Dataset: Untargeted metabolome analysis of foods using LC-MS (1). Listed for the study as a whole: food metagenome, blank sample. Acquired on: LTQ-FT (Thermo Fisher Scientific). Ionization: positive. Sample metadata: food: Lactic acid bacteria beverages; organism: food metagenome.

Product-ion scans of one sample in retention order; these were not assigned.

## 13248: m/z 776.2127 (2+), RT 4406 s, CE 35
(263.0020 33),
(322.2231 23),
(443.9581 53),
(540.5169 69),
(572.5128 41),
(629.8937 53),
(666.1892 50),
(757.9250 30),
(822.0746 42),
(1243.3530 30),
(1398.2338 100),
(1438.7333 59)

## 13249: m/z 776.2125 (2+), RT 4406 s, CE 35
(367.3276 21),
(416.4601 6),
(442.9932 20),
(445.7197 6),
(504.3752 17),
(523.8977 16),
(527.4336 17),
(549.5817 24),
(586.8786 8),
(596.7373 36),
(736.8337 100),
(757.3659 71),
(759.6775 47),
(1299.4305 33),
(1352.9066 9),
(1409.1215 12),
(1411.0691 18),
(1499.2367 24)

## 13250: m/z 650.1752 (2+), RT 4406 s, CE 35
(398.1988 4),
(524.2375 100)

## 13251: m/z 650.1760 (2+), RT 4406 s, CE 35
(398.2040 15),
(524.1437 100)

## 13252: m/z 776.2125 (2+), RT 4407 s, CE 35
(263.0145 22),
(428.1130 31),
(444.2190 38),
(525.2834 18),
(539.4080 15),
(589.2298 51),
(741.0627 19),
(759.2689 43),
(956.2817 23),
(1129.4956 100),
(1283.6921 37),
(1534.2004 47)

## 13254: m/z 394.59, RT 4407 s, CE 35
(146.9483 9),
(225.0580 5),
(257.2817 6),
(269.0514 5),
(292.1658 9),
(294.2369 5),
(311.2995 4),
(317.1499 5),
(337.4016 5),
(341.6885 8),
(345.1486 4),
(353.1244 100),
(363.3259 18),
(366.2390 5),
(369.9751 4),
(376.1150 36),
(377.2657 71)

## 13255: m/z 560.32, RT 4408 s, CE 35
(183.8661 12),
(241.0178 19),
(397.7469 51),
(439.2390 100),
(469.2027 39),
(542.0289 96),
(542.9072 20)

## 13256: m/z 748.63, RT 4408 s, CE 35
(413.1049 21),
(450.4698 19),
(492.4028 21),
(558.1685 86),
(617.8661 21),
(625.7856 27),
(681.0328 23),
(726.4702 100)

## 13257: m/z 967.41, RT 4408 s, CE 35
(714.2550 100),
(778.4952 42),
(914.3387 39)

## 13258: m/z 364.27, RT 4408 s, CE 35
(118.9210 8),
(125.0871 15),
(127.1289 10),
(161.0156 18),
(184.8568 35),
(211.2164 35),
(273.0450 14),
(291.0615 26),
(293.9241 12),
(297.6820 20),
(305.2262 70),
(307.1631 11),
(319.1643 45),
(346.3253 100),
(356.7201 28)

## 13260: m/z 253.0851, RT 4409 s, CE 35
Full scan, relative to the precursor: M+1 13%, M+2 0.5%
(103.0985 4),
(150.9590 100),
(152.0714 11),
(167.1147 5),
(197.1437 14),
(211.1217 5),
(225.1544 17),
(238.1771 31),
(239.1561 5)

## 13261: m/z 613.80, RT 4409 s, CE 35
(285.1077 28),
(390.7057 45),
(433.3274 100),
(509.2262 82),
(525.4636 50),
(559.2960 28),
(567.9968 52),
(583.4704 51),
(596.5228 86)

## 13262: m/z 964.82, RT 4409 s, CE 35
(651.7677 16),
(870.2152 73),
(885.6064 100),
(901.2803 67),
(904.0161 26),
(913.4800 60),
(923.9669 71),
(927.8881 29),
(946.1684 35),
(947.1020 56)

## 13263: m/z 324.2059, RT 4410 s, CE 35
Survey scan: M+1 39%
(268.1444 100)

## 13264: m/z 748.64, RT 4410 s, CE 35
(281.2426 20),
(293.2967 53),
(413.2709 46),
(414.2339 15),
(440.6859 36),
(496.4252 48),
(556.1633 17),
(567.4861 17),
(628.1806 11),
(651.5222 21),
(652.3084 76),
(659.8018 79),
(684.2147 36),
(709.9842 14),
(712.2899 100),
(720.2005 20),
(730.0851 21),
(731.2949 52)

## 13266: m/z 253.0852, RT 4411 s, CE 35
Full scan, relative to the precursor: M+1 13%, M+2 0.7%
(129.0758 11),
(150.9856 100),
(167.0691 5),
(185.1066 8),
(225.2040 8),
(238.1275 32)

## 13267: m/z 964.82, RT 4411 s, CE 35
(663.4564 78),
(712.0366 100),
(919.0455 13)

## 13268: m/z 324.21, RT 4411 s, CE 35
(268.1425 100)

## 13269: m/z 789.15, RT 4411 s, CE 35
(547.2525 100),
(666.8780 21),
(672.6285 56),
(693.2520 75),
(729.3216 41),
(752.5049 30),
(771.3759 67)

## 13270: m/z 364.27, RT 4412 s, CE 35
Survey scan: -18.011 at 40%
(137.1730 6),
(145.0668 11),
(146.0534 6),
(147.0750 8),
(180.1385 6),
(185.1492 8),
(201.1242 6),
(215.2414 11),
(252.1172 8),
(287.2446 10),
(293.3274 9),
(295.1730 22),
(305.1420 100),
(327.9239 8),
(328.7153 26),
(346.2585 69),
(347.2107 15),
(355.3921 6)

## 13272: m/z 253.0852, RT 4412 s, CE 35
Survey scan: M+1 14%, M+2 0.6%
(129.1152 13),
(151.0425 100),
(225.2082 10),
(238.1120 13)

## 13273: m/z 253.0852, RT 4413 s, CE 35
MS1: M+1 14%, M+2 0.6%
(129.1650 5),
(150.9961 100),
(152.1072 15),
(179.1226 5),
(197.1151 7),
(225.1910 11),
(238.1032 23),
(239.1643 6)

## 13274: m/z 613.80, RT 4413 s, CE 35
(283.1932 18),
(529.3181 53),
(531.9238 47),
(553.4155 32),
(567.7607 9),
(577.4948 25),
(595.2790 100),
(604.3196 96)

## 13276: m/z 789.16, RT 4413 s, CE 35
(379.2021 29),
(386.2017 36),
(493.3403 100),
(525.4634 69),
(547.3141 23),
(571.4127 97),
(609.3836 39),
(692.9814 79),
(770.1345 93)

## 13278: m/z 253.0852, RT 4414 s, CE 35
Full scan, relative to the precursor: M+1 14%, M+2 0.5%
(129.0730 7),
(151.0632 100),
(151.9407 16),
(179.1752 5),
(196.9165 6),
(225.0965 6),
(238.1890 19),
(239.2255 7)

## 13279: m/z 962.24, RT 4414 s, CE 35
(670.4471 74),
(699.2808 19),
(769.3973 24),
(856.1207 82),
(887.3295 100),
(920.3019 25),
(923.8871 12),
(944.4230 19)

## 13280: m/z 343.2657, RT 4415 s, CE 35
(325.3163 100)

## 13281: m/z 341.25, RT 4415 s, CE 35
(247.1516 8),
(305.1481 6),
(323.2866 100)

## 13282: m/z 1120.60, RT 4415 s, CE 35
(362.9276 35),
(755.2457 28),
(876.0518 39),
(958.1379 51),
(989.9351 50),
(1064.3417 74),
(1074.4678 100),
(1092.9365 46)

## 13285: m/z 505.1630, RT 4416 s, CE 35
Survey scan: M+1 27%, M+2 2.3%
(253.1607 100),
(487.1400 6)

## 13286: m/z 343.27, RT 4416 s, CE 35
(325.2673 100)

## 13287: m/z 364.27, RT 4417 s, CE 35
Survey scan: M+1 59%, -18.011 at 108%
(152.9952 31),
(165.0919 23),
(182.9409 12),
(203.1062 28),
(211.1742 12),
(257.8602 11),
(273.2985 14),
(274.1655 27),
(295.1775 18),
(302.0959 15),
(305.1723 84),
(321.6605 13),
(328.3346 22),
(329.1260 34),
(332.8578 16),
(340.3305 16),
(346.2803 61),
(347.2377 100)

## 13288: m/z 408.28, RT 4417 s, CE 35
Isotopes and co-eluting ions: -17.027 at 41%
(170.9281 20),
(201.0361 24),
(215.1670 11),
(227.2816 27),
(257.1866 13),
(293.3231 36),
(318.2217 17),
(322.2371 19),
(330.3687 23),
(337.2798 16),
(341.0694 29),
(355.3812 42),
(359.1909 24),
(364.3544 15),
(372.3739 37),
(381.0598 12),
(390.3445 100),
(391.2967 42)

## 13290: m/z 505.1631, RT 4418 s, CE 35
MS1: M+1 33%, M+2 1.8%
(253.1534 100),
(470.7308 4),
(486.6564 4),
(487.5678 5)

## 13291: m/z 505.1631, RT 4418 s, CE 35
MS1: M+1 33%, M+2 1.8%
(181.1678 18),
(235.2551 10),
(253.2004 100),
(254.2312 43),
(269.9777 7),
(343.2292 9),
(355.2809 6),
(392.1552 5),
(425.0348 9),
(433.6682 11),
(461.2018 4),
(471.0920 9),
(476.4435 9),
(489.0558 25)

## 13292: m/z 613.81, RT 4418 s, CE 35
(253.1176 30),
(355.0674 18),
(381.1249 50),
(440.4677 22),
(449.9228 19),
(471.3367 64),
(499.4665 20),
(521.5071 27),
(524.0878 19),
(525.3862 29),
(547.5684 21),
(558.9026 30),
(569.1989 19),
(577.0727 44),
(578.2106 35),
(595.5743 100),
(596.6370 42),
(604.5640 38)

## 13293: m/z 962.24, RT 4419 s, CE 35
(404.9248 86),
(540.2863 41),
(596.9611 51),
(829.8057 78),
(917.3546 40),
(925.6316 100),
(944.8829 43)

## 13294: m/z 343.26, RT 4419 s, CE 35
(325.2417 100)

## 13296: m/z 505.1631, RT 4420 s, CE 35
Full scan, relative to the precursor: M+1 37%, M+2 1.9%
(253.1821 100),
(433.1906 5),
(480.5092 9),
(486.4881 9),
(487.3251 9)

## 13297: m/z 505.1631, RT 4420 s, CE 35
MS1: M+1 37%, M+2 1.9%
(195.2246 16),
(253.2267 100),
(254.2338 71),
(257.0675 12),
(281.2461 10),
(355.4305 10),
(365.8912 11),
(375.3445 10),
(412.4777 10),
(439.1556 9),
(445.1823 9),
(473.0784 12),
(475.3409 18),
(487.3777 14),
(488.9363 11),
(490.9755 8),
(496.8640 8),
(498.8846 36)

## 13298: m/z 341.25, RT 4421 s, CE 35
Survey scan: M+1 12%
(187.0634 6),
(247.1222 7),
(297.1660 5),
(305.3406 6),
(323.3239 100)

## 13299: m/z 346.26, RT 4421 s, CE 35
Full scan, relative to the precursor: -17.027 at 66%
(135.0913 18),
(158.9347 21),
(160.9688 15),
(199.9407 19),
(213.0611 16),
(221.1905 20),
(223.2618 16),
(229.2802 12),
(235.2453 15),
(275.3078 69),
(278.9885 12),
(293.2465 100),
(297.2596 14),
(300.8072 17),
(315.3448 13),
(318.2961 19),
(328.3544 58),
(329.0422 28)

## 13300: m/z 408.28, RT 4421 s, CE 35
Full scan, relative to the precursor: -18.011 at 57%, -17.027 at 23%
(175.0186 27),
(227.1253 21),
(269.1163 26),
(284.9797 23),
(289.3164 32),
(295.2927 30),
(318.2420 51),
(323.0941 40),
(337.2740 56),
(341.2764 54),
(358.7428 38),
(363.0991 17),
(366.2509 27),
(372.1896 32),
(373.3023 69),
(376.8482 85),
(389.8474 70),
(391.2712 100)

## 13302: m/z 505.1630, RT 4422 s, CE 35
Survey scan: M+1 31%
(163.9819 14),
(184.9799 10),
(195.1721 8),
(251.0689 20),
(253.1693 79),
(254.0894 100),
(288.1441 20),
(325.2682 12),
(342.2730 8),
(354.3613 10),
(415.3283 10),
(440.9942 8),
(446.7115 24),
(469.6959 39),
(475.2688 19),
(487.9753 28),
(488.6911 15),
(489.4577 9)

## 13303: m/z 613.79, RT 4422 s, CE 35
(270.2607 25),
(297.0074 38),
(302.8887 32),
(324.1782 24),
(347.0508 50),
(353.3467 14),
(356.4122 94),
(367.1487 15),
(402.9257 65),
(431.6718 51),
(439.7723 11),
(452.3439 65),
(533.9264 67),
(570.6966 32),
(577.0189 65),
(584.3835 24),
(596.3232 28),
(598.8923 100)

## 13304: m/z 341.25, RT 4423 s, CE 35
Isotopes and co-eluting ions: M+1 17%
(121.0482 4),
(323.2814 100)

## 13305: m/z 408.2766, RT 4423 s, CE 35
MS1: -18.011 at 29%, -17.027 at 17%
(251.2156 13),
(270.3221 8),
(295.0986 20),
(309.2297 7),
(338.2491 4),
(355.1766 37),
(357.2047 6),
(359.3689 7),
(362.3434 22),
(367.1562 15),
(373.4430 9),
(390.2489 100)

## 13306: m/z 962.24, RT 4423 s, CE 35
(319.7968 76),
(366.8274 57),
(941.7388 100)

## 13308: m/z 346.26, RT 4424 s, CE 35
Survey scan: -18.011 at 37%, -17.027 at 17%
(170.8018 21),
(205.0195 16),
(216.8441 27),
(235.2220 30),
(238.9041 21),
(241.1622 20),
(253.0488 17),
(255.2285 24),
(275.2095 75),
(281.1918 19),
(293.2828 70),
(297.1693 22),
(300.9818 22),
(310.6778 28),
(314.9210 22),
(316.9971 25),
(328.3639 100),
(329.2009 39)

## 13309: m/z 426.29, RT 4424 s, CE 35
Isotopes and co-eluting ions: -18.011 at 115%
(153.1444 15),
(167.1450 15),
(258.3201 9),
(261.1210 8),
(264.1998 13),
(267.2950 6),
(287.0518 6),
(300.8620 14),
(320.7614 14),
(324.2695 21),
(361.0782 9),
(377.2677 11),
(381.2401 28),
(385.2307 11),
(390.1690 28),
(398.2986 31),
(408.2206 100),
(409.2782 8)

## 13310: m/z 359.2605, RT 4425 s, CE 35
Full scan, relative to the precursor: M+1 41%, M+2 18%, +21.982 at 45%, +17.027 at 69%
(251.2025 10),
(265.1672 11),
(313.3412 4),
(323.2089 11),
(341.1946 100)

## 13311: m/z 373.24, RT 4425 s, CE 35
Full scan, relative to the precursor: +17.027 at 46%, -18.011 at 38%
(207.1042 4),
(279.3111 15),
(281.1646 12),
(283.2153 5),
(297.1889 7),
(327.0834 7),
(345.3306 4),
(355.2466 100)

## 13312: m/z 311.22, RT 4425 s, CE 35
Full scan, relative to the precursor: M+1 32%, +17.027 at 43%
(211.0401 5),
(253.1906 5),
(275.2731 15),
(293.2745 100)

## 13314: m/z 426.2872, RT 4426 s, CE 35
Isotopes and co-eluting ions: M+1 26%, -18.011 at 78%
(129.1034 10),
(131.1536 5),
(181.1749 8),
(227.1974 8),
(305.1916 8),
(336.4155 12),
(358.9185 8),
(366.4225 6),
(370.3764 5),
(377.3437 9),
(379.3940 7),
(382.1667 5),
(384.3904 6),
(385.0165 7),
(393.1966 7),
(395.1714 20),
(408.1170 100),
(409.2729 18)

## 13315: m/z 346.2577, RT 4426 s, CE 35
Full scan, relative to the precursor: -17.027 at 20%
(147.1664 22),
(167.8131 8),
(198.8914 9),
(229.8767 5),
(234.0250 40),
(234.7486 6),
(237.1947 21),
(247.1620 13),
(253.1814 19),
(275.1069 38),
(293.2231 22),
(296.9680 36),
(310.0493 6),
(311.0844 23),
(311.8875 6),
(315.0660 42),
(328.1271 100),
(328.9095 45)

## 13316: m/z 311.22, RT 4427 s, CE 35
(197.2299 6),
(223.1431 5),
(253.2979 10),
(275.0746 23),
(293.2762 100)

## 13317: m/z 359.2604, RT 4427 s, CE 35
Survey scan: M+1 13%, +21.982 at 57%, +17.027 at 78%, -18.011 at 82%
(211.1905 5),
(236.9935 8),
(246.9951 5),
(251.2401 23),
(265.0791 8),
(313.9743 8),
(323.3322 5),
(341.3540 100)

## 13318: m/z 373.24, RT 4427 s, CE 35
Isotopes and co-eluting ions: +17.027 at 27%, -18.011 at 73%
(173.0839 8),
(243.1301 11),
(257.2423 16),
(265.1776 6),
(279.1886 11),
(281.3340 5),
(283.1675 8),
(309.1706 5),
(312.1879 5),
(327.3267 13),
(337.3936 16),
(341.0787 6),
(342.1825 13),
(354.7481 20),
(355.4051 100),
(364.9433 9)

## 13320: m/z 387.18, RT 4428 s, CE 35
(165.0133 14),
(207.0745 10),
(214.2297 9),
(221.2079 9),
(233.0622 28),
(263.1351 38),
(265.2415 24),
(281.1358 78),
(295.1006 9),
(297.1118 24),
(299.2461 39),
(327.2639 8),
(337.2879 16),
(338.2903 17),
(351.3442 14),
(356.1192 14),
(369.2759 100),
(370.1529 13)

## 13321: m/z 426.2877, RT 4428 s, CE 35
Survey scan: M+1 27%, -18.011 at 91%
(132.9378 5),
(191.1643 8),
(209.2569 5),
(213.1795 12),
(232.9940 5),
(265.1778 5),
(300.1422 4),
(335.3738 9),
(354.9101 5),
(380.2487 5),
(381.4410 6),
(391.2244 11),
(408.2881 100),
(409.3343 15)

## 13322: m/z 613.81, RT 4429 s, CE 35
(291.3468 23),
(340.2494 51),
(485.5842 100),
(559.4645 24)

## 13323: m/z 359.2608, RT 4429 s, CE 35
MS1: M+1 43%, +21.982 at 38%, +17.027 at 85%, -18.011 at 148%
(251.2858 15),
(265.0089 8),
(313.1711 6),
(341.3641 100),
(342.2413 4)

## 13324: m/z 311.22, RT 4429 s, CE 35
(275.2674 16),
(293.1782 100)

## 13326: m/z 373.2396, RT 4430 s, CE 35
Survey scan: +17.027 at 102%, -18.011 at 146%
(157.1088 8),
(219.1285 6),
(250.3034 9),
(255.2038 6),
(265.1388 11),
(274.7599 7),
(279.1156 26),
(282.1609 8),
(283.1107 12),
(299.2377 5),
(313.2968 7),
(315.3081 5),
(317.3724 11),
(329.3162 5),
(332.2722 11),
(337.1507 19),
(345.2599 7),
(355.1941 100)

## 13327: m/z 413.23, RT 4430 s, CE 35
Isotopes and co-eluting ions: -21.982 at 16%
(183.0249 5),
(213.0626 4),
(241.1788 6),
(251.2970 4),
(255.2761 8),
(265.2679 21),
(269.0928 9),
(271.2338 9),
(285.0688 7),
(297.2572 5),
(299.2933 4),
(319.3818 6),
(325.2092 8),
(377.2334 8),
(395.1754 100),
(396.1711 6)

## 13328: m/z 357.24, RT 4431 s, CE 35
(226.2531 4),
(245.2824 4),
(263.3275 15),
(326.3741 6),
(339.2912 100)

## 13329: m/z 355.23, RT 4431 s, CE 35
(146.9453 5),
(261.0703 5),
(313.8601 22),
(337.2902 100)

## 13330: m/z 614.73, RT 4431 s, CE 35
(197.0329 52),
(238.8792 30),
(343.0698 80),
(361.4274 30),
(373.2530 60),
(413.0498 21),
(435.4023 88),
(498.4948 100),
(513.4579 68),
(564.9827 18),
(565.9886 33),
(568.2194 52),
(568.9744 18),
(572.4775 22),
(576.0640 26),
(579.4072 30),
(582.7530 62),
(597.2878 93)

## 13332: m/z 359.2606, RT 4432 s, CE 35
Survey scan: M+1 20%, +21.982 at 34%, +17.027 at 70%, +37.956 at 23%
(120.9397 6),
(193.0821 7),
(211.0399 8),
(220.8518 7),
(223.2184 7),
(225.2349 5),
(235.2736 8),
(241.3014 8),
(257.1679 20),
(271.2967 6),
(275.2360 22),
(293.3060 9),
(310.9128 17),
(324.9638 39),
(328.9185 17),
(342.3581 100),
(343.2844 14),
(351.3178 11)

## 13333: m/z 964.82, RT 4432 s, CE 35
(533.2798 14),
(692.5852 22),
(859.5205 16),
(901.2797 100),
(928.0933 34),
(943.2864 9),
(946.5540 8)

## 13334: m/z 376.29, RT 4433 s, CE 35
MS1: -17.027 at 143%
(127.0887 4),
(139.0716 40),
(156.9878 5),
(187.0209 13),
(196.7939 6),
(291.1799 11),
(295.1830 5),
(313.0904 15),
(317.0542 9),
(327.3787 35),
(335.2460 89),
(340.7947 68),
(341.4138 67),
(344.7035 24),
(358.0837 48),
(358.8138 100),
(367.2313 40),
(367.8445 11)

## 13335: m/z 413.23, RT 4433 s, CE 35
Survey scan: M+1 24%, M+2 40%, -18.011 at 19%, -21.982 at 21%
(255.1308 27),
(257.1030 15),
(265.2242 16),
(269.0995 9),
(271.1057 20),
(275.1210 15),
(283.2048 15),
(285.2908 26),
(297.2971 15),
(299.1026 12),
(307.0684 9),
(311.0875 14),
(325.3758 18),
(339.3194 16),
(353.1543 11),
(377.1524 12),
(395.3332 100),
(396.1550 8)

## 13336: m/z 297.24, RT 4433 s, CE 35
(237.2290 5),
(239.2086 7),
(243.0261 15),
(260.9993 16),
(279.2198 100)

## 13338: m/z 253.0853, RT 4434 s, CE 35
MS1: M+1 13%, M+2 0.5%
(128.9817 10),
(151.0450 100),
(152.1181 10),
(179.2301 6),
(182.1964 6),
(197.1025 5),
(211.1299 5),
(217.2170 8),
(225.1656 16),
(226.0875 7),
(235.1453 15),
(238.0642 27),
(239.2228 9)
